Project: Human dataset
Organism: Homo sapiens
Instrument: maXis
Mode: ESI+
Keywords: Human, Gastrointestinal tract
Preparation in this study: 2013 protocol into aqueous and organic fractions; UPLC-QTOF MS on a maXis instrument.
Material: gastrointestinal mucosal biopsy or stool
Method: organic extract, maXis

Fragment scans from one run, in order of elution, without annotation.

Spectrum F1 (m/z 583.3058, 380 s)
155.0049 100
341.2931 44
184.0671 15
98.9806 13
267.2591 13
342.2965 8
109.0982 6
429.3091 6
317.0528 5
185.0691 5

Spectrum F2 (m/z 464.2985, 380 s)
292.2903 100
310.3000 28
293.2928 21
464.2979 12
446.2877 8
390.2633 7
155.0047 7
311.3022 7

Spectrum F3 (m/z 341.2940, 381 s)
136.9256 100
334.9923 61
316.9839 54
192.9505 41
154.9357 34
210.9628 29
298.9717 20
196.9483 19
320.9702 19
172.9430 17
237.0213 15
229.2020 15
219.0134 15
228.9705 14
200.1439 14
164.9770 13
118.9161 13
119.0803 12

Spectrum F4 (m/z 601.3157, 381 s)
341.2943 100
342.2971 24
155.0049 17

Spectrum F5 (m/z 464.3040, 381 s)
292.2932 100
310.3028 29
293.2957 19
464.3016 9
390.2672 7
155.0055 7
446.2913 7
311.3053 6

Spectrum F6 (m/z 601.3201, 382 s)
341.2971 100
342.2999 25
155.0058 20
98.9812 4

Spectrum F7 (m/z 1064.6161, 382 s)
464.3023 100
465.3053 27
292.2917 17
446.2914 13
310.3018 13
173.0165 5
466.3080 5

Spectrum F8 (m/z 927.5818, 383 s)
464.2950 100
465.2979 25
292.2876 19
310.2972 15
446.2842 13
390.2595 5
293.2907 4
173.0140 4
466.3009 4

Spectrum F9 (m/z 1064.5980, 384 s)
464.2944 100
465.2967 23
292.2871 15
310.2972 11
446.2844 10

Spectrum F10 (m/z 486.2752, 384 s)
443.2355 100
176.9845 47
444.2367 23
459.2031 12
425.2234 11
120.9621 10
486.2733 9
192.9498 8
136.9220 8
363.2694 7
194.9941 6
292.2895 6
293.2913 6
460.2021 5
290.9193 5
210.9550 5
118.9184 4
145.9908 4

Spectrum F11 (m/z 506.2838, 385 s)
365.2751 100
184.0578 99
104.0982 53
124.9889 27
334.2829 26
366.2805 17
181.0108 10
166.0480 10
135.1067 9
335.2873 8
154.9977 8
105.0996 7
149.1188 6
240.0795 6
147.1037 6
177.1495 6
95.0792 6
291.2460 6

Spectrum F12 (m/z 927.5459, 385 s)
464.2766 100
465.2789 28
292.2759 20
446.2662 19
310.2846 16
173.0070 5
293.2806 5
466.2844 5
390.2446 5

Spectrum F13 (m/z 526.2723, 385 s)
341.2776 100
342.2794 23
184.0571 14
354.2707 11
285.2548 9
267.2460 4

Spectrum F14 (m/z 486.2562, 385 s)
443.2180 100
176.9782 62
444.2234 25
425.2080 16
486.2564 15
459.1816 14
184.0575 13
445.2259 12
136.9205 11
140.0548 11
118.9081 10
194.9892 9
346.9338 9
192.9396 9
228.9575 8
442.1829 8
460.1878 8
463.1752 7

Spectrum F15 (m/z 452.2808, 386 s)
280.2791 100
298.2873 26
281.2817 19
452.2793 11
154.9980 9
434.2705 7
378.2472 6
299.2917 6

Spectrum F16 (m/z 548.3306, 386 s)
184.0596 100
548.3303 23
104.0987 17
124.9910 5
185.0621 5
530.3229 5

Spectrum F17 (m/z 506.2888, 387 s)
184.0588 100
104.0986 65
240.0810 40
124.9898 36
365.2762 32
181.0128 31
166.0515 15
334.2850 13
366.2828 11
185.0599 8
339.2602 6
367.2645 5
182.0142 5
154.9987 5
340.2628 5
105.1031 4

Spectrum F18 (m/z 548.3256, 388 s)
184.0577 100
104.0978 19
548.3248 18
124.9888 6
185.0601 5
530.3144 4

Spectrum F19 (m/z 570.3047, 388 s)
511.2360 100
512.2408 30
104.0971 28
570.3031 21
184.0565 21
146.9685 20
365.2737 11
467.2144 8
513.2397 7
366.2779 5
153.0741 5
185.0530 4

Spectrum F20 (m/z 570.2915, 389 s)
511.2249 100
184.0515 54
104.0950 33
146.9675 27
512.2269 20
227.1757 15
365.2633 14
185.0536 10
292.2625 9
228.1767 9
323.0898 8
570.2893 8
321.1811 8
387.2556 8
317.0482 7
326.0512 7
408.1453 7
176.9702 6

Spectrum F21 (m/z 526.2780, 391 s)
341.2810 100
342.2834 22
154.9986 17
354.2738 12
173.0076 10
98.9764 7
267.2480 4

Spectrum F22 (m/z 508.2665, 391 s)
367.2567 100
368.2592 23
184.0587 21
104.0992 11
135.1054 10
124.9911 9
265.2338 8
121.0908 7
308.2707 6
154.9972 5
149.1198 5
369.2611 5
366.2914 4
247.2200 4
365.2776 4

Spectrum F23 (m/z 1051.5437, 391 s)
341.2798 100
526.2751 56
421.2402 34
508.2655 28
342.2829 23
527.2780 14
154.9979 9
354.2736 9
106.0415 9
260.0330 8
422.2424 7
509.2693 7
173.0076 5

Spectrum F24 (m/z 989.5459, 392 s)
464.2787 100
465.2838 32
341.2791 26
292.2779 19
310.2872 17
446.2683 10
466.2910 8
421.2397 8
447.2776 8
154.9978 8
527.2751 7
526.2756 7
311.2874 6
390.2500 6
293.2809 6
342.2832 5
173.0085 5
508.2635 4

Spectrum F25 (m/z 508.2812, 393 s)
367.2668 100
184.0639 42
104.1006 33
368.2696 23
506.3298 19
109.0971 18
124.9941 16
365.2841 14
155.0020 13
308.2798 8
135.1121 7
185.0654 7
139.1027 7
334.2893 7
327.2707 7
105.1016 7
366.2898 6
123.1096 6

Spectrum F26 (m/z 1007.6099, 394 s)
341.2983 100
342.3009 21
482.3139 15

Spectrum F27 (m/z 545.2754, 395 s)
184.0691 100
341.2967 30
477.2177 26
461.2539 19
104.1044 16
495.2269 11
207.9919 10
342.2992 8
478.2202 6
210.9618 5
124.9969 5
459.2093 5
443.2456 5
136.9277 5
364.9571 5
534.2344 4

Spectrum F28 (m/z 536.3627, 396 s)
184.0703 100
104.1053 20
536.3616 17
124.9966 8
185.0717 6
518.3509 5
258.1066 5
353.2982 4

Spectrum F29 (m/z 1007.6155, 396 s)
341.2992 100
342.3033 25
482.3142 14
343.3055 5

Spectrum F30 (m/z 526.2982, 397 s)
184.0673 100
341.2943 76
342.2968 14
155.0048 13
354.2881 9
173.0147 9
185.0695 7
98.9804 6
124.9950 6

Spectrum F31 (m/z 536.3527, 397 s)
184.0669 100
104.1027 17
536.3519 13
185.0683 8
518.3411 8
124.9952 8
341.2943 4
459.2695 4

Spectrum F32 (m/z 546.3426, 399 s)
341.2984 100
146.9782 94
487.2694 56
184.0691 51
546.3386 27
342.3026 21
461.2527 15
477.2227 12
104.1043 11
488.2735 11
207.9941 8
194.9975 7
285.2741 5
443.2383 5
185.0736 5
136.9261 5
381.2892 4
240.0922 4

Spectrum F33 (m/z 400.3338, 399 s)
400.3329 100
341.2607 24
144.0976 19
341.2250 19
239.2293 19
342.2650 18
339.2135 17
323.2133 15
124.9979 14
321.2012 14
163.0165 13
184.0664 13
104.1041 9
112.9889 8
257.2430 8
261.1247 8
202.0465 8
313.1999 8

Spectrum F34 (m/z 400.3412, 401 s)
400.3392 100
339.2179 31
341.2669 27
239.2356 20
321.2071 19
124.9965 18
184.0743 15
154.9429 14
144.1017 14
357.2200 13
115.9658 13
342.2733 12
135.1155 12
295.1937 11
257.2490 10
190.9663 9
374.2308 9
121.0666 9

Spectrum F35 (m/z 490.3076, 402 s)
318.3004 100
336.3099 43
319.3043 19
490.3065 18
337.3162 11
473.3006 9
155.0036 7
472.2972 7
320.3063 6
119.0806 6
321.1939 6
109.0966 6
209.2096 5
338.3213 5
133.0930 5
275.2601 5
419.2971 5
234.2065 5

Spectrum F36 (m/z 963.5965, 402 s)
482.3033 100
341.2893 66
464.2924 22
483.3056 22
342.2927 13
421.2513 7
465.2944 7
310.2953 5
216.0530 4

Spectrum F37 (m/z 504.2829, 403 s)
461.2422 100
341.2886 47
194.9927 23
443.2318 20
462.2451 19
342.2925 13
290.9221 12
477.2072 9
444.2330 9
504.2825 9
120.9612 8
381.2794 6
136.9246 6
228.9689 6
478.2094 6
459.1923 5
145.9908 5
495.2156 5

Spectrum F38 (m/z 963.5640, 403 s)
341.2777 100
482.2858 85
464.2752 30
483.2878 28
342.2799 21
421.2361 9
310.2844 7
465.2775 7
216.0445 5
484.2892 4

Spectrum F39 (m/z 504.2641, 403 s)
461.2258 100
341.2753 39
462.2282 24
194.9863 20
443.2160 15
504.2648 13
477.1894 12
342.2800 11
381.2648 11
120.9546 10
308.9194 9
136.9179 8
478.1960 6
290.9090 6
459.1801 5
463.2293 5
145.9814 5

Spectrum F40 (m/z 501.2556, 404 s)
461.2250 100
341.2765 59
477.1895 31
308.9184 22
443.2145 19
459.1779 17
194.9869 16
462.2270 12
290.9091 12
364.9412 11
192.9419 10
495.1981 9
478.1951 9
342.2804 9
154.9277 8
136.9185 8
228.9595 7
346.9290 6

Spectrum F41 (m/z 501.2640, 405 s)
461.2328 100
341.2825 50
477.1965 23
290.9148 19
194.9897 16
462.2351 15
308.9219 15
443.2245 13
136.9216 12
459.1876 11
210.9530 8
346.9333 7
364.9466 7
192.9453 7
342.2848 7
120.9565 7
495.2061 6
234.8886 6

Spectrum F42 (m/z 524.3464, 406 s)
184.0651 100
104.1015 32
524.3453 26
124.9928 10
185.0667 9
506.3342 8
341.2866 7
258.0964 4

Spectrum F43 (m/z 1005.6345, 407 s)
524.3441 100
525.3466 27
184.0635 20
104.1010 8
506.3329 4

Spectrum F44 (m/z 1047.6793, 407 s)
524.3457 100
525.3471 36
184.0635 25
1047.6803 18
104.1011 13
526.3481 6
506.3335 5

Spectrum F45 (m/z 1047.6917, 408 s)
524.3509 100
525.3519 62
184.0654 36
1047.6903 27
104.1022 21
506.3376 10
526.3521 9

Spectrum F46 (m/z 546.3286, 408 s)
487.2576 100
488.2607 23
104.1015 23
341.2888 18
146.9746 17
546.3280 14

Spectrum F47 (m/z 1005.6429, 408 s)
524.3474 100
525.3506 28
184.0643 21
104.1014 11
526.3507 5
506.3364 5

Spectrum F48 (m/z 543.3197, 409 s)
487.2575 100
104.1017 41
341.2892 26
146.9739 19
488.2590 11
506.3379 8
184.0645 5
342.2928 4

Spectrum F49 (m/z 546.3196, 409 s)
487.2499 100
104.1002 31
488.2522 22
146.9720 21
341.2831 20
546.3196 13
342.2876 5
489.2547 4

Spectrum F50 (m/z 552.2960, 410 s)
367.2977 100
155.0004 21
368.3004 19
184.0609 17
173.0088 17
380.2914 16
293.2646 12
98.9774 6
506.3264 6
104.0990 5
524.3412 4

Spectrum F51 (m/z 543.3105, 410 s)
487.2490 100
104.1000 33
341.2831 20
146.9718 20
488.2534 12
506.3275 7
184.0622 6

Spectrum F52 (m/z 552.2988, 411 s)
367.2996 100
184.0623 30
368.3018 18
155.0008 16
380.2951 13
173.0104 12
98.9780 8
293.2661 7
369.3032 4

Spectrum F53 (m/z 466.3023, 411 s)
294.2977 100
463.2760 47
464.2798 30
295.3009 24
312.3079 17
466.3009 10
313.3127 7
392.2697 5
448.2877 5
292.2841 4
155.0018 4

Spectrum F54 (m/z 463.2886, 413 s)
463.2885 100
294.3049 12
337.1479 6
377.1812 3
312.3159 3
156.0700 2
215.0822 2
292.2924 2
199.0869 2
378.1809 2
186.0808 2
184.0668 1
111.0369 1
448.2989 1
155.0669 1
313.3198 1
293.2949 1
295.3059 1

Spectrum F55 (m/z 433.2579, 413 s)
169.0199 100
112.9954 77
184.0659 16
339.2020 9
107.0789 8
321.1961 8
151.0088 8
339.2763 7
195.1033 6
147.0583 6
390.3008 6
123.0770 6
212.9267 6
167.1366 6
272.1111 6
309.1794 6
131.0756 6
170.0292 6

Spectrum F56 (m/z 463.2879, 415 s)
463.2874 100
294.3059 10
337.1499 3
377.1776 2
184.0651 2
156.0691 2
127.0336 2
215.0821 2
338.1527 2
111.0367 2
243.1101 2
186.0773 2
199.0904 1
312.3173 1
292.2929 1
295.3016 1
112.0447 1
155.0058 1

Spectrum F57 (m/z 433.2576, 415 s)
169.0193 100
112.9971 54
107.0828 10
339.2094 6
184.0668 6
135.1131 6
139.0140 6
109.0947 5
170.0235 5
92.8709 5
129.1009 5
231.0475 5
246.9513 5
350.1406 5
175.0688 5
351.1605 5
227.1603 4
266.2568 4

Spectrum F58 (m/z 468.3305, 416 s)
294.3046 100
98.9800 36
425.2916 31
155.0039 25
295.3081 23
312.3127 19
173.0153 17
327.3145 15
339.2773 15
169.0202 15
142.0204 9
112.9953 9
124.0120 8
340.2848 8
448.3057 7
313.3181 7
466.3123 7
169.1903 6

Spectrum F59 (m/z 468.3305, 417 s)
294.3065 100
295.3084 34
312.3144 24
169.0201 18
392.2751 14
155.0058 12
98.9809 11
313.3193 10
339.2771 9
466.3107 8
112.9944 7
296.3115 6
448.3066 5
425.2899 4
142.0196 4

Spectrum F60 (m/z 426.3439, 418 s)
426.3444 100
184.0641 35
136.9238 20
323.2112 20
343.1918 18
322.8289 18
367.2705 17
135.1103 17
144.0954 16
169.0184 15
385.2788 15
112.9982 14
185.0736 14
255.1497 14
227.9223 13
142.9319 13
306.9466 12
109.0952 12

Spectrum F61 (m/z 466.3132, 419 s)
294.3051 100
312.3143 26
295.3074 19
466.3132 10
155.0043 7
392.2777 6
448.3020 5
313.3182 5

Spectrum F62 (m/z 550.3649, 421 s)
184.0659 100
550.3641 21
104.1025 16
185.0687 6
124.9944 6
532.3542 5

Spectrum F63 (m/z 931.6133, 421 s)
466.3112 100
467.3136 21
294.3033 20
312.3133 13
448.3000 11

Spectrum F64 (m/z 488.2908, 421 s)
445.2506 100
176.9840 54
446.2533 25
488.2897 15
427.2411 14
136.9249 11
192.9487 11
312.3121 11
461.2137 11
443.2016 10
365.2834 9
479.2209 7
308.9336 7
234.8977 6
154.9338 6
447.2632 6
210.9578 6
290.9191 6

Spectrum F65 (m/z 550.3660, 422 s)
184.0662 100
550.3643 22
104.1024 18
185.0679 6
124.9943 4

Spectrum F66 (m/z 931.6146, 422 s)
466.3112 100
467.3135 22
294.3032 22
312.3130 13
448.3004 11
295.3057 4

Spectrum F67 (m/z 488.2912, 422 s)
445.2509 100
176.9840 31
446.2518 21
192.9479 12
488.2900 11
294.3034 10
136.9244 10
427.2376 10
461.2115 8
312.3120 8
365.2888 8
479.2272 8
194.9954 7
154.9340 6
448.2342 5
210.9603 5
346.9425 4
145.9921 4

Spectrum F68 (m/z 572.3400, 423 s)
513.2694 100
104.1007 40
514.2742 31
146.9733 23
367.3008 22
572.3382 15
368.3057 10
105.1039 7
184.0648 6
469.2527 5
516.2606 4

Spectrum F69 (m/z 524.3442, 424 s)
184.0637 100
104.1009 19
524.3444 18
341.2877 16
185.0671 6
506.3356 5
124.9925 5
258.0940 5

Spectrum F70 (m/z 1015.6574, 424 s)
550.3586 100
551.3607 35
184.0639 33
104.1014 14
532.3459 8
552.3641 6

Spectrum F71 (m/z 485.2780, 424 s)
445.2466 100
341.2860 64
176.9830 40
461.2075 28
342.2921 25
294.2986 20
136.9254 20
479.2218 17
210.9564 15
346.9407 15
192.9477 15
364.9587 15
145.9883 14
343.2851 14
295.3031 14
184.0670 14
430.2132 13
290.9209 13

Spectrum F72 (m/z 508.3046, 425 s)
184.0596 100
367.2936 75
124.9907 43
104.0995 41
240.0838 39
181.0123 29
166.0507 24
341.2806 23
368.2990 20
336.3043 14
154.9969 10
95.0814 10
98.9771 10
149.1236 8
136.9215 7
185.0644 7
182.0206 7
121.0900 7

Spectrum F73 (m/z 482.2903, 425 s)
341.2794 100
342.2859 14
310.2881 11
308.2722 9
216.0471 8
311.2881 6
241.2002 5
294.2633 5
478.2898 5
184.0561 5
340.2637 5
306.0959 5
362.2025 5
154.9975 5
296.3024 5
285.2608 5
240.1674 5
294.2995 5

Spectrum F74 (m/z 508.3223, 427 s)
508.3240 100
184.0539 90
104.0959 69
367.2815 45
240.0741 41
124.9866 35
166.0454 32
181.0063 29
341.2697 29
369.2661 17
336.2905 14
368.2856 14
154.9953 11
111.1057 7
109.0890 7
339.1849 7
98.9760 7
184.0822 6
